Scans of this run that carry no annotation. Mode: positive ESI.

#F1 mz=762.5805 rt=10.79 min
234.1518 (73)
240.1541 (51)
260.1394 (58)
290.1446 (51)
306.1388 (100)
336.2217 (83)
418.2589 (60)
419.2613 (54)
464.2616 (58)
492.3341 (87)
494.9888 (60)
538.3453 (66)
650.4397 (63)
760.6083 (52)

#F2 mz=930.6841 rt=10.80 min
542.2260 (16)
543.2272 (24)
553.2507 (12)
628.2724 (13)
629.2673 (18)
805.6114 (11)
868.6616 (15)
908.5293 (12)
909.5442 (14)
926.5437 (39)
927.5476 (47)
928.5457 (17)
928.6769 (100)
930.6887 (15)

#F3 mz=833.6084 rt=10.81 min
119.9458 (10)
167.0526 (14)
207.0347 (8)
231.0118 (9)
239.0871 (15)
267.0850 (38)
281.0509 (21)
285.0993 (19)
355.0679 (20)
721.4753 (13)
799.6900 (8)
831.5912 (25)
831.6608 (11)
833.6080 (100)

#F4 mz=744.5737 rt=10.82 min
107.9640 (7)
149.0404 (7)
151.1515 (9)
152.9968 (8)
194.9799 (8)
195.0027 (12)
197.1022 (8)
489.0484 (8)
662.9595 (7)
676.5900 (100)
677.5859 (33)
684.4963 (8)
730.4814 (7)
741.5648 (8)

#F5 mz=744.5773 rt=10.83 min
133.1006 (15)
165.1541 (16)
195.0027 (25)
294.3064 (11)
301.2103 (11)
306.9788 (11)
415.9090 (11)
449.0858 (11)
549.4994 (11)
590.5602 (12)
676.5887 (100)
677.5905 (64)
678.6046 (13)
701.0696 (11)

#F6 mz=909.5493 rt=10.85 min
493.2545 (17)
522.2603 (24)
539.2260 (19)
539.2544 (29)
540.2452 (19)
549.2828 (18)
550.2656 (17)
555.2413 (73)
608.2963 (25)
662.3067 (21)
663.3079 (28)
905.5967 (37)
906.5919 (45)
907.5428 (100)

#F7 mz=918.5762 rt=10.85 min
319.2238 (26)
503.2386 (27)
579.2734 (28)
580.2601 (37)
591.2568 (77)
592.2624 (50)
622.2834 (21)
639.2769 (100)
640.2718 (25)
677.2977 (39)
678.2982 (28)
885.5348 (31)
886.5587 (22)
918.5703 (51)

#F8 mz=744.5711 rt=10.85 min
99.1226 (14)
194.9980 (9)
219.1820 (9)
296.2928 (10)
333.2120 (9)
345.8548 (10)
390.2572 (9)
436.2926 (9)
560.3675 (10)
676.5381 (23)
676.5833 (100)
677.6007 (43)
678.5781 (14)
702.5996 (9)

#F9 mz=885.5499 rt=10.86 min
271.2376 (10)
533.2525 (33)
534.2507 (10)
592.2676 (25)
593.2676 (21)
608.2612 (12)
609.2637 (21)
610.2368 (9)
610.2819 (10)
825.5665 (19)
826.5363 (10)
870.5717 (8)
871.6754 (11)
885.5439 (100)

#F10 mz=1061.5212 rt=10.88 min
368.9028 (14)
539.2316 (15)
553.1720 (16)
597.2459 (31)
657.3136 (15)
682.2771 (14)
683.2819 (100)
684.2892 (43)
831.6242 (15)
907.5430 (30)
925.5508 (72)
926.5309 (54)
927.5410 (21)
1059.7993 (15)

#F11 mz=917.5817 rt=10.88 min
333.1898 (20)
480.2423 (20)
503.2388 (50)
552.2716 (29)
565.2402 (34)
579.2557 (42)
580.2703 (35)
591.2639 (44)
607.2368 (30)
639.2744 (67)
659.2847 (27)
885.5361 (29)
915.6541 (30)
917.5856 (100)

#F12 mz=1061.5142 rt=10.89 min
334.2203 (18)
542.2349 (25)
597.2407 (23)
615.3021 (15)
616.2702 (17)
618.2498 (18)
682.2803 (31)
683.2858 (100)
684.2876 (71)
907.5447 (17)
908.5431 (23)
925.5591 (82)
926.5591 (57)
927.5428 (33)

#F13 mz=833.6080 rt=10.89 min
117.9559 (16)
123.1188 (12)
195.0972 (14)
221.0644 (12)
284.0826 (17)
397.2151 (19)
462.3690 (11)
563.4392 (15)
661.4542 (14)
777.6168 (11)
802.0490 (12)
819.5996 (15)
831.5928 (59)
833.6035 (100)

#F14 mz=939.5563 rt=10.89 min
191.1183 (18)
477.2659 (24)
503.2395 (32)
519.3486 (24)
617.2299 (20)
618.2448 (17)
629.2363 (100)
630.2298 (21)
661.2628 (26)
699.2997 (25)
813.5395 (27)
936.7041 (23)
937.5667 (23)
937.7416 (18)

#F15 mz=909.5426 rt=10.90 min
461.2306 (27)
517.2544 (35)
539.2407 (33)
540.2353 (32)
555.2355 (28)
576.2604 (55)
577.2632 (31)
608.2843 (32)
661.3277 (28)
662.2998 (37)
663.3067 (87)
905.5739 (33)
907.5412 (54)
909.5448 (100)

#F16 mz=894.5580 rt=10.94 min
312.9901 (14)
534.2720 (13)
539.2440 (100)
539.2936 (17)
540.2379 (74)
541.2213 (15)
583.2347 (16)
615.2548 (30)
616.2654 (30)
780.6726 (14)
834.6586 (14)
890.5738 (16)
891.7033 (14)
894.5697 (18)

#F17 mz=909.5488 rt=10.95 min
539.2400 (15)
540.2352 (9)
555.2396 (9)
556.2435 (3)
577.2662 (6)
587.2273 (4)
615.2568 (4)
632.2334 (4)
662.3124 (5)
663.3134 (4)
905.5770 (8)
906.6030 (5)
907.5354 (9)
909.5510 (100)

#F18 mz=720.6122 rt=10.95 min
120.9636 (18)
262.9968 (12)
308.1096 (12)
338.2535 (17)
349.2587 (9)
569.4885 (10)
607.3882 (10)
651.0134 (10)
679.0121 (9)
717.3874 (13)
717.4620 (13)
717.6223 (9)
718.5915 (14)
720.6140 (100)

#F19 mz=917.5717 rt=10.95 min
347.2214 (19)
503.2290 (27)
565.2617 (23)
579.2484 (24)
580.2528 (39)
593.2662 (18)
637.5052 (23)
639.2827 (76)
640.2562 (20)
640.3101 (23)
886.5722 (27)
899.5350 (23)
913.5845 (22)
917.5661 (100)

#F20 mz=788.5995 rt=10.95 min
119.0801 (25)
198.9745 (31)
216.9864 (23)
281.1205 (19)
376.1529 (15)
418.2540 (37)
583.4619 (14)
651.9471 (15)
720.6252 (100)
721.6154 (66)
722.6128 (26)
723.6195 (13)
741.4705 (13)
786.5866 (14)

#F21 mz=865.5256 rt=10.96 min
147.1146 (16)
173.1582 (16)
336.1461 (27)
451.3698 (17)
499.2432 (29)
543.2404 (23)
587.2307 (100)
588.2408 (68)
589.2166 (35)
798.6147 (22)
862.7209 (15)
863.5643 (27)
863.6741 (16)
865.5189 (42)

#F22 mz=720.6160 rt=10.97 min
123.1125 (11)
180.9423 (13)
270.2295 (10)
322.3206 (12)
462.1791 (11)
463.3503 (11)
487.0297 (10)
511.1549 (10)
551.3271 (14)
617.9659 (14)
651.5011 (14)
652.5118 (11)
718.4459 (22)
720.6066 (100)

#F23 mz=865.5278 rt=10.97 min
172.9709 (7)
228.1220 (8)
354.1520 (9)
399.1460 (9)
512.1570 (7)
587.2257 (100)
588.2300 (35)
589.2117 (15)
604.4695 (9)
715.4827 (8)
760.2931 (9)
806.5928 (10)
863.7154 (8)
865.5179 (17)

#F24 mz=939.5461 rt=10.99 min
195.0053 (22)
503.2400 (29)
513.2177 (25)
534.2303 (27)
535.2393 (100)
557.2123 (29)
569.2186 (23)
629.2445 (81)
630.2437 (33)
659.2133 (23)
661.2145 (46)
813.5299 (96)
814.5357 (36)
937.7325 (40)

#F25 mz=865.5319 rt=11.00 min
109.1020 (15)
158.9590 (10)
292.1516 (12)
336.1432 (27)
543.2393 (15)
587.2331 (100)
588.2300 (46)
588.2980 (12)
715.6107 (10)
731.6456 (14)
733.5262 (14)
793.5880 (22)
794.6015 (12)
863.5800 (11)

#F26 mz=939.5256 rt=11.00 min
513.2114 (23)
514.2335 (23)
535.2316 (100)
536.2394 (57)
553.2214 (20)
585.2037 (18)
585.2480 (19)
617.2325 (33)
661.2390 (42)
813.5322 (74)
814.5277 (60)
815.5313 (30)
835.4973 (32)
939.5137 (70)

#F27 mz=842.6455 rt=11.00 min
286.1135 (9)
308.0870 (6)
503.2398 (6)
565.2474 (41)
566.2363 (9)
575.3548 (5)
626.1318 (7)
716.5850 (6)
730.5015 (6)
782.6431 (7)
800.6185 (5)
839.7039 (8)
840.6582 (16)
842.6553 (100)

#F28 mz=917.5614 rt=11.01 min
97.1013 (14)
319.2199 (16)
517.2213 (21)
535.2416 (20)
552.2310 (36)
553.2209 (19)
607.2522 (15)
634.2278 (16)
639.2412 (100)
640.2513 (45)
899.5231 (28)
900.5453 (24)
901.5330 (17)
917.5574 (39)

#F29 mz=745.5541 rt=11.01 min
110.1053 (7)
132.0804 (6)
132.9828 (6)
188.0569 (6)
195.0091 (8)
279.2260 (4)
411.0582 (6)
511.1570 (5)
521.2927 (6)
633.4356 (17)
634.4060 (6)
658.0165 (5)
743.4557 (8)
745.5563 (100)

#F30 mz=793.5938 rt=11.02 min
197.9834 (16)
198.9590 (22)
198.9774 (17)
199.9846 (17)
230.0064 (15)
239.1719 (16)
401.1841 (15)
421.3652 (15)
491.2925 (18)
749.3735 (18)
769.9194 (19)
789.7028 (18)
791.4891 (30)
793.5878 (100)

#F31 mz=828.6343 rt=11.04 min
194.1287 (13)
222.1514 (17)
267.1500 (7)
268.1598 (7)
305.1878 (7)
344.2115 (8)
378.2705 (7)
391.2806 (59)
392.2380 (9)
392.2884 (19)
631.4969 (10)
760.5577 (8)
826.7503 (7)
828.6298 (100)

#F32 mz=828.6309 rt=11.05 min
173.0737 (7)
194.1236 (15)
222.1549 (16)
319.2746 (9)
378.2644 (8)
379.2627 (12)
391.2794 (100)
392.2856 (21)
482.3221 (7)
543.4085 (8)
575.4260 (23)
635.4446 (7)
720.6104 (9)
828.6229 (81)

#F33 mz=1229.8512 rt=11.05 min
226.9525 (29)
342.1478 (17)
376.1516 (15)
427.2974 (21)
585.5438 (18)
653.1598 (26)
682.0091 (14)
683.1863 (14)
745.5332 (13)
747.6064 (16)
909.5555 (13)
1008.1014 (14)
1225.9578 (14)
1229.8568 (100)

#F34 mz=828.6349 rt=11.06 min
123.0335 (12)
129.9800 (15)
153.1337 (13)
207.1323 (23)
222.1661 (30)
262.2510 (19)
391.2822 (100)
392.2806 (31)
394.2220 (18)
422.4036 (12)
752.5530 (12)
825.6426 (14)
826.6060 (21)
828.6367 (96)

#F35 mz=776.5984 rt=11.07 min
240.2400 (17)
240.9604 (19)
275.1317 (19)
406.2581 (21)
406.2831 (20)
413.2680 (17)
420.2548 (19)
458.4585 (17)
670.9088 (17)
685.5242 (16)
708.6098 (100)
709.6209 (76)
710.6186 (17)
717.5434 (16)

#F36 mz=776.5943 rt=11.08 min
285.0616 (15)
386.0215 (17)
405.2964 (14)
422.2693 (20)
496.3389 (20)
518.7423 (15)
583.4769 (14)
637.5352 (17)
706.4804 (19)
707.6387 (17)
708.6155 (100)
709.6166 (95)
710.6276 (20)
774.6453 (17)

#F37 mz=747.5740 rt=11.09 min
194.9998 (7)
278.9809 (5)
393.1776 (9)
410.1856 (7)
521.3075 (14)
524.3311 (5)
633.4368 (10)
633.5022 (8)
635.4485 (19)
636.4427 (13)
661.2507 (5)
725.8196 (7)
745.5643 (48)
747.5735 (100)

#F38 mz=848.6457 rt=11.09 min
115.9607 (11)
115.9827 (16)
217.0404 (14)
377.1319 (12)
563.3439 (10)
565.4300 (12)
572.4321 (11)
708.6052 (10)
734.5297 (13)
802.8721 (10)
844.6712 (17)
845.6392 (27)
846.6486 (100)
848.6537 (84)

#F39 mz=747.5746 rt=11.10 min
184.0766 (3)
197.0056 (3)
391.1229 (3)
523.3115 (8)
524.2332 (3)
524.3262 (3)
633.4299 (5)
635.4578 (20)
636.4767 (3)
637.4620 (4)
706.4708 (3)
745.4943 (7)
745.5655 (17)
747.5770 (100)

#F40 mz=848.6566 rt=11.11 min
149.1343 (15)
318.2006 (12)
367.2702 (12)
384.4329 (12)
429.0154 (12)
437.2013 (16)
519.1140 (15)
646.9963 (12)
733.5550 (17)
844.6643 (21)
845.6243 (18)
845.6885 (13)
846.6280 (100)
848.6467 (52)

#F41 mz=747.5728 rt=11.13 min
103.9822 (3)
133.9744 (3)
319.2160 (3)
351.1631 (3)
357.0035 (3)
505.3213 (6)
521.3038 (3)
523.3234 (10)
633.4190 (6)
635.4478 (17)
635.5403 (3)
636.4443 (6)
745.5347 (10)
747.5667 (100)

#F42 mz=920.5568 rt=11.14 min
226.9544 (14)
503.2434 (13)
541.2495 (11)
553.2104 (10)
595.1937 (11)
627.2181 (13)
640.2809 (11)
641.2917 (19)
645.2351 (100)
646.2479 (16)
647.2580 (19)
682.2769 (14)
917.6927 (13)
918.5632 (14)

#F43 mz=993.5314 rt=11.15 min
559.2197 (27)
607.2067 (40)
635.2265 (35)
645.2274 (26)
646.2278 (34)
683.2861 (39)
886.4943 (39)
887.5165 (34)
910.5714 (32)
923.5400 (55)
924.5297 (26)
925.5391 (100)
926.5632 (66)
947.5140 (40)

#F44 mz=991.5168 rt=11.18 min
551.2119 (23)
607.1873 (53)
608.1815 (23)
627.2197 (23)
645.2357 (65)
646.2550 (36)
649.1960 (23)
885.5002 (55)
886.4949 (42)
915.4852 (42)
923.5276 (100)
924.5189 (69)
925.5352 (59)
926.5397 (29)

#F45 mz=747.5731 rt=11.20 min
153.1628 (3)
503.2993 (4)
523.3238 (5)
574.4953 (3)
633.4438 (6)
634.4387 (4)
635.4575 (7)
636.4492 (5)
729.8356 (3)
743.6048 (4)
744.4322 (3)
744.5284 (4)
745.5535 (10)
747.5773 (100)

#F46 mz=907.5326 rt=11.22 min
520.2445 (4)
521.2430 (3)
540.2476 (3)
553.2242 (3)
575.2700 (3)
606.2664 (5)
607.2700 (6)
633.2264 (4)
634.2398 (3)
661.2983 (4)
662.3134 (8)
885.5565 (3)
905.5432 (3)
907.5314 (100)

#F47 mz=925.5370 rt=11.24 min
486.3513 (23)
597.2487 (27)
627.2466 (22)
630.2477 (19)
645.2276 (97)
646.2355 (40)
647.2254 (19)
682.2760 (27)
683.2809 (44)
907.5269 (20)
923.5292 (30)
923.6950 (18)
923.7419 (17)
925.5347 (100)

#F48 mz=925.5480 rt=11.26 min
551.2009 (10)
552.2294 (12)
555.2333 (9)
627.2483 (15)
645.2310 (30)
646.2244 (24)
647.2455 (11)
682.2758 (10)
683.2834 (37)
684.3033 (9)
907.5306 (11)
908.5363 (27)
923.5337 (14)
925.5544 (100)

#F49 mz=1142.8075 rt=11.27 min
150.0876 (7)
265.9610 (8)
289.2057 (8)
393.1304 (10)
460.2082 (12)
534.2565 (9)
553.0026 (9)
582.1213 (8)
866.4568 (7)
868.9890 (8)
910.5751 (8)
1007.6071 (8)
1140.8070 (22)
1142.8136 (100)

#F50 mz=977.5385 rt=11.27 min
158.9635 (17)
215.1695 (18)
567.2419 (20)
724.5046 (19)
839.6669 (24)
842.6456 (28)
907.5304 (54)
908.5213 (69)
909.5621 (76)
910.5554 (100)
911.5403 (39)
911.5779 (35)
931.5253 (27)
974.6917 (21)

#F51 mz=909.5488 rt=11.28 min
158.9604 (3)
337.1250 (3)
518.2402 (4)
540.2422 (4)
540.3345 (3)
556.2440 (3)
633.2354 (4)
839.4882 (3)
841.6656 (5)
906.5659 (3)
907.4474 (3)
907.5317 (96)
907.7123 (4)
909.5441 (100)

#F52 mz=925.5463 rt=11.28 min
551.1986 (15)
598.2202 (12)
627.2513 (35)
628.2469 (14)
645.2374 (52)
646.2301 (22)
647.2383 (42)
682.2554 (18)
683.2804 (28)
922.5758 (13)
922.7618 (13)
923.5359 (29)
923.7508 (12)
925.5505 (100)

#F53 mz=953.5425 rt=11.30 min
226.9492 (22)
329.1398 (20)
503.2765 (20)
587.2120 (62)
588.2335 (65)
643.2020 (100)
644.2184 (46)
675.2398 (84)
676.2441 (67)
677.2416 (22)
793.4718 (20)
949.7206 (29)
950.7879 (24)
953.5493 (66)

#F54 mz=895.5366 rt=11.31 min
539.2036 (4)
539.2471 (6)
541.2183 (100)
542.2194 (27)
543.2232 (7)
586.2172 (4)
617.2381 (41)
618.2414 (14)
619.2388 (4)
655.2545 (5)
879.5077 (4)
893.5805 (4)
893.7104 (5)
895.5363 (20)

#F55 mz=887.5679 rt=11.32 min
516.2601 (5)
547.2773 (4)
575.2673 (14)
576.2705 (3)
593.2590 (7)
595.2967 (3)
609.2820 (5)
825.5430 (4)
827.5544 (14)
828.5800 (4)
884.4629 (4)
885.5605 (42)
885.6538 (4)
887.5692 (100)

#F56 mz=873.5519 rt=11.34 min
535.2314 (72)
536.2378 (24)
537.2377 (7)
567.2755 (7)
592.2861 (9)
593.2788 (7)
594.2503 (26)
595.2546 (100)
596.2628 (49)
597.2503 (9)
869.6854 (9)
870.7170 (10)
871.5672 (10)
873.5522 (74)

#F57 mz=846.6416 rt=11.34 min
325.2542 (11)
436.9787 (10)
533.3636 (10)
604.4445 (11)
716.5040 (12)
734.5248 (17)
735.5042 (21)
778.9825 (10)
789.3725 (10)
802.5411 (16)
843.7036 (12)
844.6468 (14)
845.1116 (10)
846.6412 (100)

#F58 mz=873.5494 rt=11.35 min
535.2303 (67)
536.2395 (18)
538.2410 (5)
567.0392 (4)
593.2672 (8)
594.2382 (28)
595.2538 (100)
596.2593 (39)
597.2587 (10)
670.9755 (4)
803.4501 (4)
844.0583 (5)
870.6937 (7)
873.5385 (38)

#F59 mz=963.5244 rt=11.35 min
166.0876 (11)
541.2272 (100)
542.2223 (43)
563.1951 (16)
566.1812 (11)
617.2265 (19)
621.1918 (12)
639.2205 (12)
652.4475 (11)
893.7163 (15)
895.5330 (35)
895.7276 (15)
896.5287 (44)
909.5513 (13)

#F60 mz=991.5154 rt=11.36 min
526.2437 (16)
645.2332 (88)
646.2388 (46)
647.2617 (17)
885.5035 (26)
886.4963 (24)
887.4914 (16)
909.5576 (17)
916.4678 (16)
916.5222 (15)
923.5343 (100)
924.5421 (61)
925.4895 (15)
925.5342 (53)

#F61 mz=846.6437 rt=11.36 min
175.0279 (11)
297.1869 (8)
301.0992 (10)
374.1246 (8)
657.0990 (7)
694.9666 (10)
715.5613 (14)
724.5197 (10)
789.9461 (9)
826.6444 (14)
842.6429 (9)
843.6539 (10)
845.0595 (9)
846.6492 (100)

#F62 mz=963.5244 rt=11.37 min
393.2299 (17)
541.2238 (100)
542.2224 (48)
616.2271 (18)
617.2497 (39)
618.2599 (26)
629.2170 (17)
654.2716 (19)
893.7136 (16)
895.5059 (32)
896.5256 (33)
917.4998 (23)
918.5041 (25)
960.6316 (20)

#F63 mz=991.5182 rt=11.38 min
595.2001 (20)
607.1891 (37)
645.2416 (100)
646.2056 (22)
646.2384 (39)
647.2244 (18)
885.5018 (22)
886.4861 (31)
887.5084 (19)
909.5640 (25)
923.5336 (84)
924.5446 (69)
925.5502 (43)
988.6642 (20)

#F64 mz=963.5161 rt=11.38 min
125.0949 (19)
185.0035 (17)
337.1006 (21)
541.2266 (100)
542.2218 (49)
563.1941 (24)
617.2318 (40)
645.2325 (22)
895.5681 (28)
896.5387 (18)
897.5681 (29)
909.5568 (34)
923.5479 (18)
959.6973 (23)

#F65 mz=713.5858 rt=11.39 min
119.0849 (15)
316.9713 (10)
317.2101 (51)
357.7803 (11)
366.9832 (12)
397.4193 (15)
552.3221 (11)
576.5443 (13)
577.3696 (10)
628.5865 (12)
643.5251 (100)
644.5198 (35)
644.5668 (10)
713.5827 (40)

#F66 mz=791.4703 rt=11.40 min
135.0822 (36)
198.9728 (100)
226.9539 (30)
299.1920 (30)
306.2538 (50)
465.4411 (29)
474.8959 (32)
487.2490 (31)
615.4990 (29)
656.9981 (30)
657.2588 (36)
662.5752 (30)
749.0236 (30)
788.7717 (41)

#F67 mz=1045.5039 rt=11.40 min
358.1557 (13)
555.2324 (17)
556.2303 (14)
559.5227 (14)
631.2704 (15)
728.1966 (14)
907.5122 (13)
908.5248 (27)
909.5485 (100)
910.5537 (70)
911.5495 (18)
931.5202 (17)
987.7324 (14)
1042.7760 (19)

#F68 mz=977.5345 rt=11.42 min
553.2181 (97)
554.2388 (25)
555.2257 (44)
556.2460 (27)
577.2238 (22)
629.2404 (85)
630.2355 (27)
907.5412 (78)
908.5278 (22)
909.5583 (100)
910.5710 (35)
911.5663 (24)
931.5251 (29)
932.5344 (26)

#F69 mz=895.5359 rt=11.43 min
261.2250 (15)
515.2231 (12)
540.2365 (27)
541.1803 (15)
541.2248 (100)
542.2175 (43)
597.4772 (11)
617.2379 (32)
618.2383 (14)
761.6442 (14)
825.6398 (15)
828.6673 (13)
892.7094 (14)
893.7125 (16)

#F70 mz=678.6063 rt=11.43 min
138.1086 (18)
190.9695 (17)
238.9057 (16)
306.8967 (11)
321.1098 (11)
374.0727 (12)
413.0010 (12)
445.0055 (17)
521.1486 (13)
540.4426 (14)
542.9971 (20)
574.3713 (14)
676.5414 (16)
678.6047 (100)

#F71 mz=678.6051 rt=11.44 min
115.9568 (14)
148.9808 (10)
191.0441 (13)
194.9132 (12)
272.9654 (8)
404.2112 (9)
463.3531 (10)
569.1639 (8)
575.9626 (10)
591.2979 (8)
652.4432 (9)
674.4968 (12)
675.4625 (8)
678.6042 (100)

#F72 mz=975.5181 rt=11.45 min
553.2205 (100)
554.2231 (41)
555.2189 (7)
575.1956 (12)
576.1990 (7)
597.2003 (7)
598.2097 (7)
629.2383 (52)
630.2425 (16)
907.5296 (39)
908.5353 (23)
909.5323 (12)
929.5139 (8)
930.5162 (8)

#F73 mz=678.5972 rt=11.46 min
154.9930 (15)
156.9857 (7)
167.1053 (16)
201.1614 (13)
473.1157 (19)
533.2074 (10)
578.9753 (18)
592.2651 (10)
608.3152 (13)
615.1791 (7)
623.3115 (13)
631.4059 (15)
676.5137 (9)
678.5980 (100)

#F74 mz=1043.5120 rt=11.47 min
136.1193 (6)
266.8983 (5)
553.2184 (100)
553.3063 (7)
554.2177 (41)
555.2367 (6)
628.2195 (9)
629.2329 (48)
630.2462 (16)
631.2471 (12)
907.5381 (100)
908.5369 (43)
909.5545 (12)
910.5426 (11)

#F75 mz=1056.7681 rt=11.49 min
176.1407 (7)
553.2350 (14)
588.5541 (7)
611.1616 (7)
629.2584 (6)
655.1277 (9)
717.5729 (7)
885.5344 (11)
907.5366 (9)
908.5519 (11)
944.6653 (7)
955.5358 (7)
1054.7451 (22)
1056.7670 (100)

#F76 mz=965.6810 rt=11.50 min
527.3794 (14)
553.2108 (28)
554.2380 (14)
597.4977 (20)
619.4620 (26)
894.7114 (20)
897.6913 (68)
898.6989 (100)
899.6904 (23)
900.7128 (15)
907.5287 (22)
961.7128 (18)
963.6754 (15)
963.7201 (12)

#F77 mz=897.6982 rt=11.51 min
191.1815 (9)
541.2228 (13)
542.2219 (16)
586.2212 (10)
595.4568 (16)
597.4862 (24)
599.3453 (9)
617.2328 (13)
619.4753 (19)
880.6165 (9)
894.6956 (22)
895.5169 (13)
895.6932 (27)
897.6948 (100)

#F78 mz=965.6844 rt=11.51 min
598.4903 (15)
607.0105 (10)
619.4698 (9)
629.2319 (9)
687.2431 (8)
799.2631 (9)
897.7007 (100)
898.6958 (40)
899.1192 (9)
900.7854 (8)
900.8469 (8)
961.6956 (21)
962.7474 (14)
963.6871 (9)

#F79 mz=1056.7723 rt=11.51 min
144.0850 (10)
175.0307 (14)
377.1367 (8)
416.1523 (8)
434.1992 (10)
467.0441 (8)
512.3631 (8)
553.2309 (14)
608.2658 (16)
684.1580 (11)
737.9167 (10)
990.7681 (8)
1054.7644 (28)
1056.7645 (100)

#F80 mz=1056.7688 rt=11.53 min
153.0508 (13)
173.0784 (32)
177.0174 (19)
432.2311 (17)
563.1458 (15)
587.5572 (16)
629.2443 (15)
667.1448 (15)
752.0261 (15)
919.7180 (18)
1052.8672 (22)
1054.5610 (15)
1054.7507 (33)
1056.7743 (100)

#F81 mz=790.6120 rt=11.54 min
164.1198 (4)
198.9713 (14)
403.2614 (4)
420.2517 (8)
420.2806 (9)
421.2668 (6)
435.1875 (5)
587.5346 (4)
607.3169 (3)
622.9594 (4)
722.6256 (100)
723.6313 (59)
724.6212 (14)
725.6519 (4)

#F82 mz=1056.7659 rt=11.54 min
217.1005 (13)
235.1304 (9)
320.8790 (8)
375.1556 (8)
425.8074 (8)
588.5568 (8)
606.2665 (8)
799.6255 (9)
922.7257 (8)
996.7434 (9)
997.7986 (8)
1034.9948 (9)
1054.7574 (22)
1056.7657 (100)

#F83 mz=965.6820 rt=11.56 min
158.9637 (18)
302.2182 (15)
519.3442 (15)
541.2296 (23)
595.4796 (12)
617.4359 (13)
722.6185 (13)
897.5686 (17)
897.6852 (100)
898.7067 (61)
918.5192 (18)
961.6824 (18)
962.7057 (40)
963.7040 (28)

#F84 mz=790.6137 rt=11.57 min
420.2607 (15)
722.6192 (100)
723.6221 (48)
724.6249 (13)
725.6359 (3)

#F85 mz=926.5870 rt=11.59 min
158.9642 (74)
159.9631 (17)
226.9522 (79)
420.2697 (21)
526.2358 (17)
609.3785 (33)
613.2027 (36)
647.2561 (13)
722.6209 (100)
723.6307 (58)
724.6273 (18)
803.5722 (15)
922.7445 (15)
923.4985 (15)

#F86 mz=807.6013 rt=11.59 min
226.0088 (11)
234.0129 (16)
260.0436 (12)
287.1289 (11)
293.2059 (10)
540.2424 (11)
619.4481 (12)
665.5069 (11)
700.6442 (10)
722.6234 (100)
723.6325 (37)
724.6577 (11)
759.5407 (15)
805.5198 (12)

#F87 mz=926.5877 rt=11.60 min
158.9631 (83)
226.9501 (100)
420.2617 (33)
526.2286 (15)
544.2307 (18)
609.3860 (18)
613.2028 (20)
614.2129 (15)
645.2397 (29)
646.2352 (18)
722.6263 (63)
723.6297 (24)
923.5292 (29)
924.5392 (29)

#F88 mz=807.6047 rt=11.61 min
107.9616 (14)
220.0228 (15)
222.0004 (13)
252.0169 (16)
264.9692 (22)
457.0111 (40)
559.2108 (16)
573.2332 (14)
722.4377 (17)
722.6202 (100)
723.6215 (43)
724.6450 (34)
738.5967 (13)
805.5244 (22)

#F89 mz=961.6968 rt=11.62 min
126.0760 (20)
219.9478 (16)
230.0008 (16)
275.2745 (20)
305.1759 (20)
460.3729 (20)
722.6421 (73)
723.6287 (60)
849.5801 (27)
895.4945 (17)
897.7025 (53)
913.5887 (18)
959.6724 (39)
961.6958 (100)

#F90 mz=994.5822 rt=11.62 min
158.9624 (38)
226.9455 (100)
294.9349 (16)
297.1018 (15)
299.1205 (15)
420.2667 (57)
421.2807 (15)
495.4041 (15)
609.3809 (15)
722.6313 (83)
723.6338 (35)
855.6625 (18)
856.6819 (16)
946.5030 (24)

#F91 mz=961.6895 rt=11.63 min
99.0409 (15)
124.0852 (13)
281.1101 (16)
339.1036 (36)
420.2672 (13)
645.2614 (14)
722.6204 (45)
723.6257 (51)
897.6996 (29)
959.4094 (15)
959.6718 (27)
959.7567 (23)
960.1376 (21)
961.6904 (100)

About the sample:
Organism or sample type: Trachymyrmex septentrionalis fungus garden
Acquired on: maXis
Method: reverse phase C18, ESI positive, maXis Q-TOF
Latitude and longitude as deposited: 39.71 N, 74.56 W
Material: fungus garden
Extract: dichloromethane-methanol 2:1
Study: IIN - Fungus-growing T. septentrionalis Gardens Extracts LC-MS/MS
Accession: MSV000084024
